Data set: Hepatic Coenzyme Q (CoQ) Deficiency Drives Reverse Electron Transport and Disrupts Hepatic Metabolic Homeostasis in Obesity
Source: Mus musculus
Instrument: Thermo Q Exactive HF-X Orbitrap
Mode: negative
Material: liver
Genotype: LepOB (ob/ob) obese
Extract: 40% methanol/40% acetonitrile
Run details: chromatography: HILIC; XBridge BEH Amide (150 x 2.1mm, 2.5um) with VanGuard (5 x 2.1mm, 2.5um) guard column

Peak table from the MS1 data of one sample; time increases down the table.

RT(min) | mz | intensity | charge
19.54 | 294.904 | 5.2e4 | -
19.54 | 164.978 | 3.1e4 | -
19.54 | 94.998 | 2.5e4 | -
19.54 | 178.841 | 2.4e4 | -
19.54 | 180.840 | 2.2e4 | -
19.56 | 116.935 | 2.5e4 | -
19.59 | 204.971 | 1.2e5 | -
19.59 | 129.092 | 1.1e5 | -
19.59 | 90.971 | 1.0e5 | -
19.59 | 100.986 | 8.3e4 | -
19.59 | 89.025 | 8.0e4 | -
19.59 | 190.931 | 4.6e4 | -
19.59 | 286.912 | 4.3e4 | -
19.59 | 168.949 | 4.0e4 | -
19.59 | 334.896 | 3.4e4 | -
19.59 | 310.935 | 3.4e4 | -
19.59 | 222.927 | 3.3e4 | -
19.59 | 148.907 | 3.2e4 | -
19.59 | 167.878 | 3.0e4 | -
19.59 | 205.160 | 2.7e4 | -
19.59 | 206.950 | 2.7e4 | -
19.59 | 94.964 | 2.6e4 | -
19.59 | 102.064 | 2.4e4 | -
19.59 | 169.877 | 2.4e4 | -
19.59 | 244.906 | 2.1e4 | -
19.59 | 94.066 | 1.8e4 | -
19.59 | 262.919 | 1.7e4 | -
19.59 | 162.104 | 1.7e4 | -
19.59 | 214.967 | 1.5e4 | -
19.59 | 160.912 | 1.5e4 | -
19.59 | 310.878 | 1.5e4 | -
19.59 | 187.101 | 1.3e4 | -
19.59 | 268.924 | 1.2e4 | -
19.61 | 198.966 | 9.0e4 | -
19.61 | 222.915 | 8.4e4 | -
19.61 | 156.943 | 6.2e4 | -
19.61 | 114.936 | 5.8e4 | -
19.61 | 210.932 | 5.0e4 | -
19.61 | 201.020 | 2.4e4 | -
19.61 | 126.905 | 2.4e4 | -
19.61 | 197.093 | 1.6e4 | -
19.61 | 137.061 | 1.5e4 | -
19.61 | 182.922 | 1.4e4 | -
19.64 | 87.045 | 1.3e5 | 1
19.64 | 180.926 | 1.4e4 | -
19.79 | 114.936 | 4.3e4 | -
19.87 | 94.997 | 2.1e4 | -
19.89 | 148.907 | 2.4e4 | -
19.94 | 156.943 | 6.5e4 | -
20.04 | 156.943 | 6.5e4 | -
20.09 | 136.863 | 1.3e5 | -
20.09 | 105.955 | 5.6e4 | -
20.09 | 126.905 | 3.0e4 | -
20.16 | 94.997 | 1.6e4 | -
20.24 | 208.935 | 1.3e5 | -
20.24 | 89.025 | 1.0e5 | -
20.24 | 156.943 | 5.9e4 | -
20.24 | 262.908 | 5.8e4 | -
20.24 | 298.913 | 2.1e4 | -
20.24 | 182.922 | 1.3e4 | -
20.26 | 126.905 | 3.2e4 | -
20.26 | 328.879 | 2.7e4 | -
20.26 | 256.903 | 2.2e4 | -
20.31 | 232.941 | 3.0e4 | -
20.34 | 94.998 | 1.2e4 | -
20.34 | 80.917 | 1.2e4 | -
20.46 | 126.905 | 3.4e4 | -
20.46 | 169.877 | 1.3e4 | -
20.61 | 370.890 | 2.4e4 | -
20.64 | 114.936 | 3.6e4 | -
20.72 | 198.954 | 9.3e4 | -
20.72 | 264.926 | 7.2e4 | -
20.72 | 304.918 | 5.9e4 | -
20.72 | 238.946 | 2.3e4 | -
20.72 | 148.907 | 2.3e4 | -
20.72 | 298.901 | 1.8e4 | -
20.72 | 256.891 | 1.3e4 | -
20.80 | 156.943 | 4.6e4 | -
20.80 | 148.907 | 2.3e4 | -
21.06 | 127.897 | 6.3e4 | -
21.06 | 141.048 | 1.4e4 | -
21.18 | 180.943 | 1.4e4 | -
21.21 | 146.966 | 8.4e4 | -
21.21 | 204.971 | 7.5e4 | -
21.21 | 157.873 | 3.9e4 | -
21.24 | 140.987 | 1.6e4 | -
21.24 | 216.946 | 1.3e4 | -
21.26 | 126.905 | 2.7e4 | -
21.26 | 187.101 | 1.3e4 | -
21.28 | 274.952 | 2.6e4 | -
21.33 | 204.971 | 5.8e4 | -
21.35 | 181.917 | 2.3e4 | -
21.41 | 149.945 | 1.3e5 | -
21.43 | 180.943 | 2.0e4 | -
21.43 | 178.986 | 1.4e4 | -
21.43 | 216.828 | 1.2e4 | -
21.53 | 180.924 | 7.3e4 | -
21.57 | 87.045 | 6.9e4 | -
21.57 | 180.943 | 2.6e4 | -
21.62 | 180.924 | 7.7e4 | -
21.67 | 173.958 | 9.5e4 | -
21.67 | 182.922 | 2.9e4 | -
21.69 | 127.897 | 7.5e4 | -
21.69 | 196.025 | 1.2e4 | -
21.74 | 180.924 | 1.1e5 | -
21.74 | 157.872 | 5.1e4 | -
21.74 | 141.048 | 2.5e4 | -
21.74 | 126.905 | 1.8e4 | -
21.76 | 132.982 | 1.1e5 | -
21.79 | 201.026 | 1.3e5 | -
21.79 | 179.919 | 9.4e4 | -
21.79 | 217.060 | 2.5e4 | -
21.84 | 134.838 | 1.7e4 | -
